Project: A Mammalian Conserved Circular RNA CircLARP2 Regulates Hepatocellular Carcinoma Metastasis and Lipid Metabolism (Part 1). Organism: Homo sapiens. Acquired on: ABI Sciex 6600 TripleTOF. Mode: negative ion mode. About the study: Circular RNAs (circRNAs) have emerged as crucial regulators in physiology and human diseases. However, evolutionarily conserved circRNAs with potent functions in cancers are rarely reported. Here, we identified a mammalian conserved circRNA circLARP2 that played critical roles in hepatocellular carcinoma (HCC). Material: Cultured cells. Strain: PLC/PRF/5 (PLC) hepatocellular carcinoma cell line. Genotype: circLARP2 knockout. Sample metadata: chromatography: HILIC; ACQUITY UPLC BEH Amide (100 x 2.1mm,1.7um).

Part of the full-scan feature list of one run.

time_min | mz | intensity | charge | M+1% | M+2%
7.13 | 469.080 | 1.0e3 | - | - | -
7.14 | 551.222 | 2.4e3 | 1 | 26 | -
7.14 | 138.019 | 1.2e3 | - | - | -
7.15 | 330.132 | 1.5e3 | - | - | -
7.16 | 357.142 | 2.6e3 | 1 | 20 | -
7.16 | 680.117 | 1.4e3 | 1 | 28 | -
7.16 | 788.229 | 1.2e3 | - | - | -
7.18 | 558.254 | 2.4e3 | - | - | -
7.18 | 365.069 | 2.0e3 | - | - | -
7.18 | 462.183 | 1.8e3 | - | - | -
7.18 | 680.110 | 1.4e3 | 1 | 29 | -
7.18 | 318.019 | 1.2e3 | - | - | -
7.18 | 265.011 | 1.1e3 | - | - | -
7.18 | 199.071 | 1.1e3 | - | - | -
7.19 | 379.085 | 1.0e3 | - | - | -
7.20 | 440.130 | 6.1e3 | 1 | 22 | -
7.20 | 876.316 | 2.7e3 | 1 | 39 | -
7.20 | 215.066 | 1.2e3 | - | - | -
7.20 | 94.980 | 1.1e3 | - | - | -
7.20 | 345.140 | 1.1e3 | - | - | -
7.20 | 185.090 | 1.0e3 | - | - | -
7.20 | 347.009 | 1.0e3 | - | - | -
7.22 | 274.102 | 6.5e3 | - | - | -
7.22 | 283.104 | 5.0e3 | 1 | 13 | -
7.22 | 175.017 | 3.2e3 | - | - | -
7.22 | 515.251 | 2.8e3 | - | - | -
7.22 | 584.229 | 1.6e3 | - | - | -
7.23 | 334.124 | 8.3e3 | 1 | 16 | -
7.23 | 344.094 | 4.4e3 | 1 | 21 | -
7.23 | 682.129 | 4.1e3 | 1 | 30 | 10
7.23 | 236.987 | 3.3e3 | - | - | -
7.23 | 247.040 | 3.3e3 | - | - | -
7.23 | 747.198 | 2.4e3 | - | - | -
7.23 | 431.177 | 2.2e3 | - | - | -
7.23 | 549.214 | 1.8e3 | - | - | -
7.23 | 144.030 | 1.5e3 | - | - | -
7.23 | 387.150 | 1.4e3 | - | - | -
7.23 | 758.336 | 1.3e3 | - | - | -
7.24 | 556.140 | 5.2e3 | - | - | -
7.24 | 403.555 | 5.0e3 | 2 | 30 | -
7.24 | 302.995 | 4.9e3 | - | - | -
7.24 | 191.019 | 4.5e3 | - | - | -
7.24 | 342.954 | 4.0e3 | 1 | 18 | -
7.24 | 759.181 | 3.4e3 | - | - | -
7.24 | 321.004 | 3.1e3 | - | - | -
7.24 | 467.090 | 3.0e3 | - | - | -
7.24 | 665.114 | 2.9e3 | - | - | -
7.24 | 360.139 | 1.6e3 | - | - | -
7.24 | 495.083 | 1.6e3 | - | - | -
7.24 | 506.103 | 1.1e3 | - | - | -
7.24 | 336.061 | 1.0e3 | - | - | -
7.24 | 569.124 | 1.0e3 | - | - | -
7.25 | 498.044 | 5.0e3 | - | - | -
7.25 | 654.108 | 4.0e3 | - | - | -
7.25 | 547.025 | 2.2e3 | - | - | -
7.25 | 473.046 | 2.1e3 | - | - | -
7.25 | 681.986 | 1.3e3 | - | - | -
7.25 | 342.060 | 1.3e3 | - | - | -
7.25 | 171.137 | 1.2e3 | - | - | -
7.25 | 538.100 | 1.2e3 | - | - | -
7.26 | 601.130 | 9.0e3 | - | - | -
7.26 | 444.091 | 7.6e3 | - | - | -
7.26 | 730.172 | 6.9e3 | 1 | 29 | -
7.26 | 420.997 | 6.2e3 | - | - | -
7.26 | 562.037 | 5.5e3 | - | - | -
7.26 | 426.020 | 3.2e3 | - | - | -
7.26 | 675.112 | 2.3e3 | - | - | -
7.26 | 211.002 | 1.6e3 | - | - | -
7.26 | 636.078 | 1.3e3 | - | - | -
7.27 | 174.937 | 8.4e3 | - | - | -
7.27 | 638.020 | 7.3e3 | 1 | 20 | -
7.27 | 98.955 | 5.4e3 | - | - | -
7.27 | 400.960 | 4.5e3 | - | - | -
7.27 | 1103.102 | 3.8e3 | - | - | -
7.27 | 257.001 | 1.1e3 | - | - | -
7.27 | 118.942 | 1.1e3 | - | - | -
7.27 | 620.010 | 1.1e3 | - | - | -
7.29 | 246.072 | 2.7e3 | - | - | -
7.29 | 408.012 | 1.7e3 | - | - | -
7.29 | 259.016 | 1.3e3 | - | - | -
7.30 | 247.043 | 2.7e3 | - | - | -
7.31 | 431.022 | 3.0e3 | - | - | -
7.32 | 614.062 | 2.0e3 | - | - | -
7.32 | 302.035 | 1.2e3 | - | - | -
7.32 | 595.026 | 1.2e3 | - | - | -
7.33 | 578.984 | 6.4e3 | - | - | -
7.33 | 401.736 | 4.7e3 | - | - | -
7.33 | 705.998 | 3.0e3 | - | - | -
7.33 | 607.273 | 2.8e3 | - | - | -
7.33 | 923.371 | 2.6e3 | - | - | -
7.33 | 111.019 | 2.4e3 | - | - | -
7.34 | 562.924 | 7.9e3 | - | - | -
7.34 | 323.025 | 7.5e3 | - | - | -
7.34 | 644.037 | 7.0e3 | 1 | 38 | -
7.34 | 811.160 | 5.9e3 | - | - | -
7.34 | 384.986 | 5.6e3 | - | - | -
7.34 | 610.210 | 4.8e3 | - | - | -
7.34 | 547.039 | 4.4e3 | - | - | -
7.34 | 405.147 | 2.9e3 | - | - | -
7.34 | 663.097 | 2.8e3 | - | - | -
7.34 | 686.044 | 2.8e3 | - | - | -
7.34 | 610.251 | 2.5e3 | - | - | -
7.34 | 586.041 | 2.0e3 | - | - | -
7.34 | 828.996 | 2.0e3 | - | - | -
7.34 | 586.063 | 1.6e3 | - | - | -
7.34 | 610.160 | 1.2e3 | - | - | -
7.35 | 1032.051 | 3.6e3 | - | - | -
7.35 | 282.037 | 3.6e3 | - | - | -
7.35 | 1012.084 | 3.1e3 | - | - | -
7.35 | 611.065 | 2.3e3 | - | - | -
7.35 | 633.080 | 2.0e3 | - | - | -
7.35 | 611.094 | 1.6e3 | - | - | -
7.36 | 788.984 | 6.8e3 | - | - | -
7.36 | 664.123 | 3.6e3 | - | - | -
7.36 | 930.934 | 1.6e3 | - | - | -
7.36 | 886.969 | 1.6e3 | - | - | -
7.37 | 441.976 | 6.0e3 | - | - | -
7.37 | 154.065 | 4.7e3 | - | - | -
7.37 | 814.963 | 2.5e3 | - | - | -
7.37 | 611.227 | 1.2e3 | - | - | -
7.37 | 740.041 | 1.2e3 | - | - | -
7.38 | 622.066 | 5.8e3 | - | - | -
7.38 | 685.055 | 4.4e3 | - | - | -
7.38 | 705.981 | 2.0e3 | - | - | -
7.40 | 963.124 | 6.8e3 | - | - | -
7.40 | 738.114 | 3.5e3 | - | - | -
7.40 | 663.056 | 2.6e3 | - | - | -
7.41 | 685.073 | 3.3e3 | - | - | -
7.41 | 487.104 | 3.2e3 | - | - | -
7.41 | 473.046 | 1.1e3 | - | - | -
7.42 | 428.025 | 6.4e3 | - | - | -
7.42 | 562.036 | 2.6e3 | - | - | -
7.42 | 549.138 | 2.0e3 | - | - | -
7.42 | 557.015 | 1.7e3 | - | - | -
7.42 | 488.207 | 1.7e3 | - | - | -
7.43 | 154.060 | 4.7e3 | - | - | -
7.43 | 450.178 | 3.4e3 | - | - | -
7.43 | 76.970 | 2.9e3 | - | - | -
7.43 | 178.884 | 2.4e3 | - | - | -
7.43 | 590.087 | 1.1e3 | - | - | -
7.45 | 133.016 | 8.2e3 | - | - | -
7.45 | 718.295 | 7.7e3 | 1 | 39 | -
7.45 | 247.038 | 5.5e3 | - | - | -
7.45 | 195.049 | 3.3e3 | - | - | -
7.45 | 374.155 | 2.8e3 | - | - | -
7.45 | 183.042 | 2.3e3 | - | - | -
7.45 | 693.114 | 1.4e3 | 1 | 38 | -
7.45 | 353.059 | 1.2e3 | - | - | -
7.45 | 478.097 | 1.2e3 | 1 | 42 | -
7.45 | 334.061 | 1.1e3 | - | - | -
7.45 | 147.029 | 1.1e3 | - | - | -
7.46 | 481.069 | 8.9e3 | - | - | -
7.46 | 61.988 | 8.3e3 | - | - | -
7.46 | 424.047 | 4.8e3 | - | - | -
7.46 | 469.105 | 3.7e3 | - | - | -
7.46 | 188.962 | 3.2e3 | - | - | -
7.46 | 406.024 | 2.7e3 | - | - | -
7.46 | 368.059 | 2.6e3 | - | - | -
7.46 | 360.139 | 2.2e3 | - | - | -
7.46 | 337.033 | 1.0e3 | - | - | -
7.47 | 424.039 | 4.3e3 | - | - | -
7.47 | 141.017 | 3.8e3 | - | - | -
7.47 | 145.061 | 2.8e3 | - | - | -
7.47 | 422.140 | 2.3e3 | - | - | -
7.47 | 536.125 | 2.2e3 | - | - | -
7.47 | 115.003 | 1.4e3 | - | - | -
7.47 | 698.120 | 1.4e3 | - | - | -
7.47 | 449.155 | 1.0e3 | - | - | -
7.48 | 191.018 | 4.5e3 | - | - | -
7.48 | 445.050 | 3.4e3 | - | - | -
7.48 | 518.068 | 2.8e3 | - | - | -
7.48 | 516.052 | 1.9e3 | 1 | 23 | -
7.48 | 576.075 | 1.7e3 | - | - | -
7.49 | 526.123 | 6.9e3 | - | - | -
7.49 | 637.153 | 4.3e3 | - | - | -
7.49 | 248.982 | 2.2e3 | - | - | -
7.49 | 512.056 | 1.6e3 | - | - | -
7.49 | 410.066 | 1.2e3 | - | - | -
7.49 | 477.058 | 1.1e3 | - | - | -
7.50 | 515.114 | 8.4e3 | - | - | -
7.50 | 460.087 | 8.3e3 | - | - | -
7.50 | 520.103 | 5.3e3 | - | - | -
7.50 | 662.104 | 5.1e3 | - | - | -
7.50 | 534.121 | 5.0e3 | - | - | -
7.50 | 261.053 | 4.8e3 | - | - | -
7.50 | 212.962 | 3.1e3 | - | - | -
7.50 | 341.002 | 2.9e3 | 1 | 15 | -
7.50 | 287.033 | 2.9e3 | - | - | -
7.50 | 415.041 | 2.8e3 | - | - | -
7.50 | 183.078 | 2.1e3 | - | - | -
7.50 | 307.035 | 1.6e3 | - | - | -
7.50 | 399.009 | 1.3e3 | - | - | -
7.50 | 270.965 | 1.3e3 | - | - | -
7.50 | 636.129 | 1.2e3 | - | - | -
7.51 | 168.988 | 7.0e3 | - | - | -
7.51 | 343.021 | 6.3e3 | - | - | -
7.51 | 485.086 | 4.0e3 | - | - | -
7.51 | 211.001 | 3.5e3 | - | - | -
7.51 | 609.082 | 1.6e3 | - | - | -
7.51 | 413.025 | 1.5e3 | - | - | -
